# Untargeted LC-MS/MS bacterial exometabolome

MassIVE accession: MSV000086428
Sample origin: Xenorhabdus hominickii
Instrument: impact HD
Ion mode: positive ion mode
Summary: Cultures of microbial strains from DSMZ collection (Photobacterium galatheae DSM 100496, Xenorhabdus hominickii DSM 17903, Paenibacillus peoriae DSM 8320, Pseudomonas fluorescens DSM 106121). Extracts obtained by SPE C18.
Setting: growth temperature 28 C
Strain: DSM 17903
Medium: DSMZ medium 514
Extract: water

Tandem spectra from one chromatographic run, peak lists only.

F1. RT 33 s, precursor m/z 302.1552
strong (>30%): 189.0591 86.0130
medium (5-30%): 190.0625 86.0494

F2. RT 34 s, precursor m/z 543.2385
strong (>30%): 187.0790 357.1658 415.1747 244.1080 189.0596 155.0479 318.1143 171.0469
medium (5-30%): 127.0493 358.1679 302.1549 70.0139 159.0447 286.1217 416.1776 86.0124 543.2410 132.0284 173.0623 245.1251 187.0441 188.0832

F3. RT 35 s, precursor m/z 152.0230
strong (>30%): 134.9936 152.0227 109.9937
medium (5-30%): 135.9914 79.9753 104.0152
weak (<5%): 92.9664 81.9955

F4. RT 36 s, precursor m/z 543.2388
strong (>30%): 187.0792 357.1659 415.1739 189.0586 244.1082 318.1151
medium (5-30%): 155.0487 171.0457 302.1542 127.0482 226.0953 358.1692 120.0409 143.0458 166.0549 268.1115 70.0141 286.1220 416.1768 210.0249 86.0127 159.0451

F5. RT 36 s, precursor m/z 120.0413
strong (>30%): 103.0110 91.0086
medium (5-30%): 105.0026 120.0408 102.0029 95.0038 104.0130 76.9890 118.0239
weak (<5%): 80.9851

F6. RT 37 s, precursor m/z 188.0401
strong (>30%): 86.0488 138.9921 120.9784
medium (5-30%): 86.0136 132.0634 118.9816 143.0839 69.0173 102.9633 101.9690 67.9977 137.9974 146.9382

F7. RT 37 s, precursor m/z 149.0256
strong (>30%): 103.0113
medium (5-30%): 91.0086 105.0016 79.0055 95.0045 104.0139 76.9904 109.9930 134.9937 83.9963
weak (<5%): 93.0261 84.0357

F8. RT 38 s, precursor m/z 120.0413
strong (>30%): 103.0110 91.0082
medium (5-30%): 105.0020 95.0034 104.0141 76.9891 120.0409 102.0028 118.0254 92.0116

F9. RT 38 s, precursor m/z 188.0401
strong (>30%): 86.0494
medium (5-30%): 138.9916 132.0650 120.9768 143.0834 86.0117 84.0326 87.0527

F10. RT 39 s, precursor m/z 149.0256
strong (>30%): 103.0113
medium (5-30%): 105.0016 79.0054 104.0138 91.0073 95.0070 134.9928 93.0245 76.9892 131.0126 77.9962

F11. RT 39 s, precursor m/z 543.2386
strong (>30%): 187.0797 357.1649 415.1745 244.1083 318.1153 155.0485
medium (5-30%): 189.0585 171.0462 127.0486 358.1689 210.0248 120.0411 166.0552 416.1765 226.0948 286.1245 159.0439 188.0809 143.0471 543.2360 268.1129 302.1536

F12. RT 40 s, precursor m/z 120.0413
strong (>30%): 103.0115 91.0088
medium (5-30%): 105.0027 120.0415 104.0150 95.0042 76.9893 102.0031 92.0117

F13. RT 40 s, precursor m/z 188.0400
strong (>30%): 86.0500
medium (5-30%): 138.9898 132.0645 120.9760 86.0112 169.9949 87.0522
weak (<5%): 143.0824

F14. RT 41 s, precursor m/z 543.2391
strong (>30%): 187.0798 357.1649 415.1733 244.1069 318.1152
medium (5-30%): 171.0456 155.0476 358.1676 127.0486 189.0592 70.0135 268.1079 543.2426 188.0824 86.0134 226.0949 143.0471 286.1235 416.1763 159.0442 187.0429 173.0607

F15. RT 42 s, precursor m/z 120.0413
strong (>30%): 103.0115 91.0085 105.0020
medium (5-30%): 120.0421 76.9877 95.0050 102.0009 80.9848
weak (<5%): 118.0248 92.0114

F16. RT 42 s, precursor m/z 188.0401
strong (>30%): 86.0496
medium (5-30%): 138.9920 120.9771 132.0647 86.0133 169.9978 87.0523 143.0826 102.9644

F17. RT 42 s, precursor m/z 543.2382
strong (>30%): 187.0800 357.1651 415.1738 244.1079 318.1152
medium (5-30%): 155.0490 171.0467 358.1688 127.0483 189.0603 416.1758 543.2380 70.0139 188.0826 143.0468 226.0958 159.0455 86.0127 187.0417 268.1105 286.1210 339.1530

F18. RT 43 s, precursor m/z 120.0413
strong (>30%): 103.0107
medium (5-30%): 91.0092 105.0022 120.0399 95.0053 92.0102 76.9903 104.0144 118.0284
weak (<5%): 96.0057 64.9846 80.9863

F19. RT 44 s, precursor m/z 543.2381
strong (>30%): 187.0795 357.1645 415.1739 244.1078 318.1147
medium (5-30%): 171.0458 155.0481 358.1685 127.0481 543.2396 226.0954 70.0136 188.0829 416.1778 143.0466 268.1104 187.0440 159.0437 86.0129 286.1204 339.1518
weak (<5%): 189.0580

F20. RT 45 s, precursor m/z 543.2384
strong (>30%): 187.0797 357.1649 244.1080
medium (5-30%): 415.1756 155.0487 171.0463 318.1151 358.1676 127.0481 226.0961 188.0832 543.2379 70.0139 416.1783 86.0130 143.0455 159.0446 268.1109 187.0433 189.0590 339.1548 286.1221

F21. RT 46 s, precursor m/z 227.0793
strong (>30%): 83.9971 116.0305 70.0142
medium (5-30%): 118.9803 136.9924 120.0409 125.0330 137.9949 104.9903 119.9795 117.0333 209.0690 153.0697 181.0697
weak (<5%): 100.9661 129.0695 154.0378

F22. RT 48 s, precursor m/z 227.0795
strong (>30%): 83.9970 70.0141 116.0310
medium (5-30%): 181.0681 125.0312 118.9803 136.9933 84.9995 104.9919 84.0325 100.9651 153.0668 141.9995 114.0166
weak (<5%): 138.9911 146.0248 127.0448 149.0230

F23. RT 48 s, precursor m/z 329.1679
strong (>30%): 127.0482 155.0484 149.0248
medium (5-30%): 264.1030 70.0136 132.0433 120.0416 169.1027 104.9909 292.0997 156.0503 197.1005 246.0917 128.0507 310.1128 161.0354 166.0559 272.1437
weak (<5%): 265.1061 116.0296 173.0610 178.0528

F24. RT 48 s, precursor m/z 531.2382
strong (>30%): 187.0791 244.1074
medium (5-30%): 155.0488 187.0435 159.0430 127.0486 189.0601 345.1639 188.0828 306.0920 288.1037 327.1168 270.0897 302.1532 301.1326 299.1215 132.0297 226.0955 171.0452 256.1086 327.1542
weak (<5%): 212.0766

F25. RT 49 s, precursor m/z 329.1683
strong (>30%): 127.0487 155.0489 149.0255
medium (5-30%): 70.0143 264.1032 169.1022 104.9909 132.0433 120.0415 292.1021 128.0509 272.1445 156.0529
weak (<5%): 161.0358 310.1146 246.0907 173.0625

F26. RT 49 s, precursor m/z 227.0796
strong (>30%): 83.9966 116.0303 70.0139
medium (5-30%): 181.0679 125.0317 85.0013 118.9813 227.0825 117.0339 120.9720
weak (<5%): 136.9923 153.0709 182.0723

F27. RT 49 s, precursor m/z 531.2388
strong (>30%): 187.0800 244.1084
medium (5-30%): 155.0487 159.0443 187.0426 127.0480 345.1637 189.0597 188.0819 141.0309 327.1157 270.0887 245.1100 226.0962 132.0281
weak (<5%): 171.0466 301.1341 70.0153 288.1047 299.1186 301.0974 306.0911

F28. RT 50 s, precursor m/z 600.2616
strong (>30%): 414.1910 244.1077
medium (5-30%): 415.1931 171.0457 155.0481 301.1359 339.1540 268.1110 127.0488 169.0660 226.0943 311.1561 189.0590 600.2635 245.0927 302.1201 416.1902 472.2004 187.0434 357.1662 86.0129
weak (<5%): 143.0480

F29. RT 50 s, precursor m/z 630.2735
strong (>30%): 444.2019 274.1217
medium (5-30%): 445.2055 171.0457 331.1474 155.0491 369.1653 426.1926 256.1085 351.1550 199.0810 302.1172 159.0420 313.1349 127.0487 275.1248 630.2750
weak (<5%): 189.0585 187.0429 284.1079 446.2064

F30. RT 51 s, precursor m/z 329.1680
strong (>30%): 127.0485 155.0485 149.0259
medium (5-30%): 70.0142 264.1043 169.1027 132.0433 292.1013 104.9916 128.0529 120.0403 272.1425 197.1013 246.0923 156.0489 310.1139
weak (<5%): 175.0774

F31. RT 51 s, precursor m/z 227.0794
strong (>30%): 83.9974 116.0304 70.0139
medium (5-30%): 181.0683 125.0338 136.9933 162.9873
weak (<5%): 85.0009 227.0807 84.0330 180.9967 153.0670

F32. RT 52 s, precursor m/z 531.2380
strong (>30%): 187.0796 244.1080
medium (5-30%): 155.0484 187.0429 159.0443 127.0486 188.0826 345.1648 327.1159 270.0894 70.0139 245.1128 141.0309
weak (<5%): 189.0591 171.0452 513.2297

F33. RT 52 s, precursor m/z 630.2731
strong (>30%): 444.2021 274.1217
medium (5-30%): 445.2065 171.0457 331.1487 426.1917 256.1102 351.1535 199.0806 155.0488 313.1356 369.1671 187.0437
weak (<5%): 275.1252 630.2698

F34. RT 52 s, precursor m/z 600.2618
strong (>30%): 414.1913 244.1075
medium (5-30%): 415.1907 339.1521 301.1346 155.0483 171.0447 169.0665 600.2623 245.0921 127.0480 268.1110 302.1202 159.0427 189.0579 226.0940 141.0673 311.1569 357.1639 187.0800 187.0425
weak (<5%): 359.1443

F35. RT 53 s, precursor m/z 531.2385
strong (>30%): 187.0792 244.1076
medium (5-30%): 155.0482 187.0428 159.0438 127.0495 188.0838 345.1643 327.1157 270.0898 141.0306 513.2266
weak (<5%): 245.1115 306.0921 199.0443 256.1109 531.2374 70.0142

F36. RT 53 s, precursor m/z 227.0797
strong (>30%): 83.9970 116.0303 181.0680 70.0133 125.0323
medium (5-30%): 136.9931 118.9775 227.0818 116.9462
weak (<5%): 71.0186 182.0742 209.0643 86.0022 151.9466

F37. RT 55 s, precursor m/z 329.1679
strong (>30%): 127.0484 155.0483 149.0251
medium (5-30%): 70.0136 169.1026 104.9908 272.1431 128.0506
weak (<5%): 264.1052 132.0447 197.1016 120.0417 173.0625

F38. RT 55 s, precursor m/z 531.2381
strong (>30%): 187.0797 244.1079
medium (5-30%): 155.0477 159.0437 187.0433 127.0485 188.0834 345.1628 270.0885 141.0304 327.1181 132.0286 306.0901 513.2230
weak (<5%): 256.1080 171.0463 70.0134 156.0523 299.1206 102.0114

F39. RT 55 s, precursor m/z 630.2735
strong (>30%): 444.2025 274.1216
medium (5-30%): 445.2056 171.0456 331.1483 256.1091 351.1545 426.1912 369.1635 199.0814 275.1254 313.1379 127.0489
weak (<5%): 446.2090 155.0490 171.0832

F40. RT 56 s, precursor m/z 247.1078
strong (>30%): 86.0496 141.0673
medium (5-30%): 132.0664 110.0290 73.9735 201.0979 155.0832 87.9933 113.0654 178.0319 195.0628 69.9781 86.0130 137.9962 138.9918 87.0531 119.9806 156.0700 139.0170 122.0304 167.0616 162.9869

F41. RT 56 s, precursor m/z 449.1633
strong (>30%): 318.1145 171.0459 86.0128
medium (5-30%): 143.0465 191.0375 205.0565 319.1179 104.0104 449.1647 86.0495 145.0257 148.0249 217.0757 245.0733 187.0437
weak (<5%): 189.0585 130.0121 227.0802 197.0659

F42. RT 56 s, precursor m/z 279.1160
strong (>30%): 120.0414 132.0284
medium (5-30%): 86.0133 103.0112 121.0447

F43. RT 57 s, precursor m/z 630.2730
strong (>30%): 444.2021 274.1213
medium (5-30%): 445.2044 331.1472 171.0451 351.1544 199.0801 369.1656 426.1927 313.1347 275.1245 256.1082 171.0826 159.0446 155.0485 127.0481
weak (<5%): 501.2253 268.1105

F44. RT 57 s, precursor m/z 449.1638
strong (>30%): 318.1150 86.0135 171.0457
medium (5-30%): 205.0564 143.0453 191.0385 104.0103 145.0259 319.1175 86.0506 449.1628 187.0443 148.0257 189.0580 302.1008 197.0645 159.0450 245.0751 143.0844

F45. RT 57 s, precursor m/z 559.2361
strong (>30%): 187.0797 244.1085
medium (5-30%): 187.0428 189.0585 155.0482 159.0434 201.0970 279.1149 132.0288 286.1219 127.0488 141.0314 373.1616 171.0474 266.0954 399.1786 229.0962 188.0830 102.0117 559.2325 120.0418 355.1480

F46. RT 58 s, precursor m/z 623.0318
strong (>30%): 623.0328 540.0027
medium (5-30%): 477.9828 558.0139 475.9878 393.9602 455.9812 415.9645 413.9687 541.0027
weak (<5%): 331.9403 289.9253 351.9469 457.9770

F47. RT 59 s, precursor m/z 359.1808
strong (>30%): 189.0590 86.0134 143.0829
medium (5-30%): 86.0499 120.0415 190.0630 163.0439 132.0284
weak (<5%): 104.9916

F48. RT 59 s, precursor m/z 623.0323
strong (>30%): 623.0323 540.0040
medium (5-30%): 477.9828 558.0131 475.9875 393.9615 455.9797 415.9630 413.9667 541.0074 331.9395 351.9488
weak (<5%): 353.9441 457.9771

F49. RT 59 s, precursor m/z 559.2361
strong (>30%): 187.0795 189.0583 244.1078 187.0431
medium (5-30%): 132.0285 201.0967 155.0488 159.0447 127.0478 286.1230 279.1159 141.0303 229.0932 120.0413 373.1636 399.1801 171.0472 188.0807 102.0119 266.0940 337.0925 245.1119

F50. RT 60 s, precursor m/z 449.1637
strong (>30%): 318.1149 171.0456 86.0131
medium (5-30%): 143.0461 191.0388 205.0562 104.0103 145.0263 319.1186 449.1647 86.0494 148.0261 189.0600 187.0448 143.0822 117.0256 129.0647
weak (<5%): 209.0650 300.1037 141.0318 227.0788 217.0761

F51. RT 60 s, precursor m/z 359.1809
strong (>30%): 189.0592 86.0131
medium (5-30%): 143.0828 86.0496 120.0407 132.0280 190.0624 163.0433 104.9905

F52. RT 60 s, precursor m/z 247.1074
strong (>30%): 86.0490 132.0652
medium (5-30%): 201.0967 87.9938 86.0125 132.0284 109.9824 141.0670 116.0300 166.0541 113.0649 178.0328 139.0118 155.0877 122.0321 73.9740 110.0317 84.0351 136.9926 119.9773
weak (<5%): 87.0524 83.0123

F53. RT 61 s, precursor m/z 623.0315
strong (>30%): 623.0319 540.0027
medium (5-30%): 477.9852 558.0145 475.9881 393.9597 455.9805 415.9608 541.0039 413.9678 331.9397
weak (<5%): 351.9468 457.9766 289.9264 478.9825

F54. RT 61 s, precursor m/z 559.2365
strong (>30%): 187.0797 189.0592 201.0963 244.1088 132.0280 279.1163 187.0429 159.0438
medium (5-30%): 155.0481 229.0962 286.1210 127.0480 171.0454 120.0429 373.1609 337.0898 266.0960 399.1783 86.0136 143.0452 276.1021 141.0290

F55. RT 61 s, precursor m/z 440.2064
strong (>30%): 127.0487 155.0484 286.1230 173.0605
medium (5-30%): 383.1813 70.0134 189.0602 171.0447 116.0300 440.2108 325.1370 132.0284 156.0517 268.1098 128.0528 384.1845 86.0139 228.0781
weak (<5%): 213.0984 250.0990 110.0284 167.0518

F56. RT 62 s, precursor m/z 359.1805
strong (>30%): 189.0591 86.0132
medium (5-30%): 143.0823 86.0492 190.0621 120.0415 132.0293 163.0439
weak (<5%): 104.9913

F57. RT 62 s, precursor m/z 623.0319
strong (>30%): 623.0320 540.0029 477.9837
medium (5-30%): 558.0150 475.9867 393.9601 455.9801 415.9639 541.0067 413.9674 331.9399
weak (<5%): 351.9477 457.9772 478.9849 353.9418 289.9252 333.9351

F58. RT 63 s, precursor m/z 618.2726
strong (>30%): 540.0026 189.0592 477.9828
medium (5-30%): 558.0140 475.9890 430.1869 317.0963 393.9601 86.0498 415.9625 276.1014 455.9827 413.9694 331.9378 315.1170 244.1080 402.1888 412.1746 343.1487 190.0625 258.1223 286.1227

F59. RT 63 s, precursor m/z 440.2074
strong (>30%): 127.0488 155.0479 286.1231
medium (5-30%): 383.1839 173.0614 171.0467 116.0315 189.0584 70.0143 143.0459 440.2132 156.0504 128.0520 268.1101 325.1362 250.0963 326.1409 86.0121 132.0269 335.0779
weak (<5%): 384.1870 141.0322

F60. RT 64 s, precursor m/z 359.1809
strong (>30%): 189.0591 86.0129
medium (5-30%): 143.0827 86.0496 190.0621 120.0411
weak (<5%): 132.0280 104.9904

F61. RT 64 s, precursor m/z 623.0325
strong (>30%): 623.0324 540.0040 558.0151
medium (5-30%): 477.9843 475.9875 393.9614 455.9807 415.9641 413.9671 541.0054 331.9418 351.9502
weak (<5%): 289.9245 559.0163 353.9445 478.9857

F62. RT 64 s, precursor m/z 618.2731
strong (>30%): 189.0591 540.0033 477.9830 558.0154
medium (5-30%): 475.9889 317.0948 86.0494 455.9790 430.1864 393.9616 276.1013 413.9682 415.9670 145.0262 351.9485 412.1721 343.1475 402.1902 331.9399 190.0618 155.0486 299.0832

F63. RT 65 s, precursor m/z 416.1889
strong (>30%): 173.0254 145.0263 129.0645
medium (5-30%): 186.0956 299.1577 199.0460 414.1898 171.0452 216.0729 116.0305 337.0943 300.1586 244.1060 174.0282 118.0472 86.0507 159.0441 84.0323 290.1164 225.0639 175.0769 244.0749
